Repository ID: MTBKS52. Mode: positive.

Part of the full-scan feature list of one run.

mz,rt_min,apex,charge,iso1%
294.861,17.96,2.1e1,-,-
176.977,17.96,1.8e1,-,-
136.460,17.96,1.7e1,-,-
206.436,17.96,1.4e1,-,-
146.976,17.97,2.7e1,-,-
176.970,17.97,2.1e1,-,-
103.956,17.97,1.4e1,-,-
494.809,17.98,4.3e1,-,-
256.891,17.98,3.7e1,-,-
117.938,17.98,3.3e1,-,-
183.990,17.98,2.2e1,-,-
131.931,17.98,1.9e1,-,-
187.959,17.98,1.7e1,-,-
109.022,17.98,1.5e1,-,-
127.962,17.98,1.4e1,-,-
298.827,17.98,8.1e0,-,-
204.975,17.98,6.1e0,-,-
299.905,17.99,4.1e1,-,-
510.849,17.99,1.1e1,-,-
172.960,17.99,1.4e1,-,-
112.518,17.99,1.3e1,-,-
243.888,17.99,1.0e1,-,-
111.518,17.99,9.0e0,-,-
100.012,17.99,5.9e0,-,-
260.872,18.00,3.7e1,-,-
262.862,18.00,2.2e1,-,-
305.899,18.00,1.9e1,-,-
137.968,18.00,1.1e1,-,-
148.471,18.00,1.1e1,-,-
404.817,18.01,1.5e1,-,-
122.968,18.01,1.1e1,-,-
264.869,18.01,1.1e1,-,-
435.709,18.01,9.1e0,-,-
238.374,18.02,1.7e1,-,-
136.464,18.02,1.2e1,-,-
509.722,18.03,3.0e1,-,-
200.999,18.03,1.6e1,-,-
296.838,18.03,9.1e0,-,-
160.971,18.04,1.6e1,-,-
288.892,18.05,2.0e1,-,-
126.955,18.05,1.9e1,-,-
148.975,18.05,8.8e0,-,-
480.721,18.05,3.2e1,-,-
296.830,18.05,9.1e0,-,-
108.967,18.05,7.1e0,-,-
199.418,18.05,5.9e0,-,-
683.634,18.05,5.1e0,-,-
285.895,18.06,3.2e1,-,-
169.979,18.06,3.1e1,-,-
278.894,18.06,6.1e0,-,-
270.888,18.07,1.8e1,-,-
127.970,18.07,9.3e0,-,-
244.869,18.08,3.0e1,-,-
597.660,18.08,2.5e1,-,-
230.884,18.08,1.8e1,-,-
286.883,18.08,1.0e1,-,-
137.982,18.08,8.1e0,-,-
236.936,18.08,8.1e0,-,-
272.899,18.08,6.1e0,-,-
269.896,18.09,5.1e0,-,-
144.986,18.10,2.0e1,-,-
131.973,18.10,1.7e1,-,-
185.919,18.10,1.6e1,-,-
127.967,18.10,1.5e1,-,-
151.952,18.10,7.1e0,-,-
409.790,18.10,1.4e1,-,-
570.693,18.10,8.1e0,-,-
108.961,18.10,6.1e0,-,-
136.459,18.11,1.7e1,-,-
404.803,18.11,1.4e1,-,-
217.858,18.11,1.2e1,-,-
204.970,18.11,4.1e0,-,-
156.966,18.12,2.5e1,-,-
117.964,18.12,1.5e1,-,-
102.018,18.12,9.3e0,-,-
495.703,18.12,4.1e0,-,-
276.899,18.13,3.2e1,-,-
241.881,18.13,2.9e1,-,-
149.954,18.13,2.2e1,-,-
261.872,18.13,1.5e1,-,-
111.518,18.13,6.1e0,-,-
288.897,18.14,1.4e1,-,-
151.950,18.14,1.2e1,-,-
183.989,18.14,1.1e1,-,-
362.803,18.14,6.1e0,-,-
100.010,18.15,9.0e0,-,-
113.016,18.15,4.1e0,-,-
112.959,18.16,3.0e1,-,-
125.467,18.16,8.1e0,-,-
186.425,18.16,7.1e0,-,-
145.933,18.16,4.0e1,-,-
153.951,18.16,1.4e1,-,-
318.801,18.17,3.6e1,-,-
527.702,18.17,4.1e0,-,-
143.961,18.18,4.4e1,-,-
421.795,18.19,6.3e0,-,-
169.982,18.21,1.2e1,-,-
142.526,18.21,5.1e0,-,-
193.923,18.21,1.6e1,-,-
171.998,18.22,1.5e1,-,-
143.960,18.23,4.5e1,-,-
262.858,18.23,2.0e1,-,-
101.969,18.23,4.1e0,-,-
138.971,18.24,8.1e0,-,-
103.953,18.24,5.1e0,-,-
247.868,18.25,1.2e1,-,-
110.517,18.25,9.1e0,-,-
108.968,18.25,6.1e0,-,-
136.459,18.25,6.1e0,-,-
363.795,18.26,3.5e1,-,-
115.970,18.27,2.9e1,-,-
131.930,18.27,5.1e0,-,-
154.985,18.27,4.8e1,-,-
140.953,18.27,1.6e1,-,-
482.733,18.27,8.1e0,-,-
117.931,18.28,1.9e1,-,-
129.953,18.28,8.9e0,-,-
103.961,18.29,1.0e1,-,-
107.953,18.30,5.1e0,-,-
236.946,18.31,1.1e1,-,-
299.890,18.32,7.1e0,-,-
108.962,18.32,6.1e0,-,-
256.889,18.33,1.7e1,-,-
124.957,18.33,9.1e0,-,-
111.982,18.35,2.4e1,-,-
262.864,18.36,1.4e1,-,-
102.010,18.36,5.9e0,-,-
129.962,18.37,6.1e0,-,-
163.944,18.38,1.2e1,-,-
101.964,18.38,1.0e1,-,-
126.966,18.38,1.5e1,-,-
236.949,18.38,1.0e1,-,-
131.934,18.38,6.7e0,-,-
236.939,18.39,6.1e0,-,-
470.786,18.39,4.1e0,-,-
159.966,18.40,3.8e1,-,-
115.970,18.40,2.1e1,-,-
171.999,18.40,6.3e0,-,-
110.015,18.41,8.3e0,-,-
131.972,18.41,6.1e0,-,-
509.738,18.42,8.1e0,-,-
124.961,18.42,4.1e0,-,-
145.933,18.43,4.0e1,-,-
512.823,18.43,1.2e1,-,-
107.951,18.43,1.1e1,-,-
130.009,18.43,1.0e1,-,-
338.841,18.43,8.1e0,-,-
139.967,18.44,4.5e1,-,-
146.941,18.44,1.9e1,-,-
480.723,18.44,7.1e0,-,-
114.969,18.45,3.0e1,-,-
241.878,18.46,1.6e1,-,-
146.934,18.48,1.0e1,-,-
153.953,18.48,7.1e0,-,-
118.942,18.48,3.7e1,-,-
263.863,18.48,1.9e1,-,-
246.869,18.49,3.8e1,-,-
453.783,18.50,1.3e1,-,-
163.104,18.50,4.1e0,-,-
142.493,18.51,4.1e0,-,-
116.954,18.51,4.1e0,-,-
139.963,18.53,3.6e1,-,-
140.994,18.53,9.9e0,-,-
100.511,18.53,5.1e0,-,-
102.016,18.54,4.5e0,-,-
101.965,18.54,1.1e1,-,-
115.965,18.55,1.5e1,-,-
112.964,18.55,1.4e1,-,-
159.968,18.56,2.7e1,-,-
263.871,18.56,1.7e1,-,-
236.945,18.56,1.0e1,-,-
137.970,18.56,7.2e0,-,-
408.791,18.57,1.9e1,-,-
142.959,18.58,4.1e1,-,-
101.969,18.58,5.1e0,-,-
146.938,18.59,2.0e1,-,-
158.001,18.59,8.1e0,-,-
176.974,18.59,5.6e0,-,-
310.836,18.59,5.1e0,-,-
116.977,18.59,4.1e0,-,-
135.945,18.61,2.2e1,-,-
163.941,18.62,1.2e1,-,-
112.956,18.63,1.0e1,-,-
145.938,18.64,4.6e1,-,-
142.963,18.64,3.8e1,-,-
144.960,18.65,6.1e0,-,-
248.857,18.65,7.1e0,-,-
141.006,18.65,7.1e0,-,-
102.018,18.66,4.1e0,-,-
241.887,18.68,1.6e1,-,-
275.886,18.68,7.3e0,-,-
137.964,18.68,4.4e0,-,-
155.975,18.68,4.1e0,-,-
128.952,18.69,4.9e1,-,-
287.887,18.70,8.1e0,-,-
236.936,18.71,7.1e0,-,-
116.958,18.72,5.1e0,-,-
156.971,18.73,8.2e0,-,-
100.931,18.74,1.7e1,-,-
304.884,18.74,8.1e0,-,-
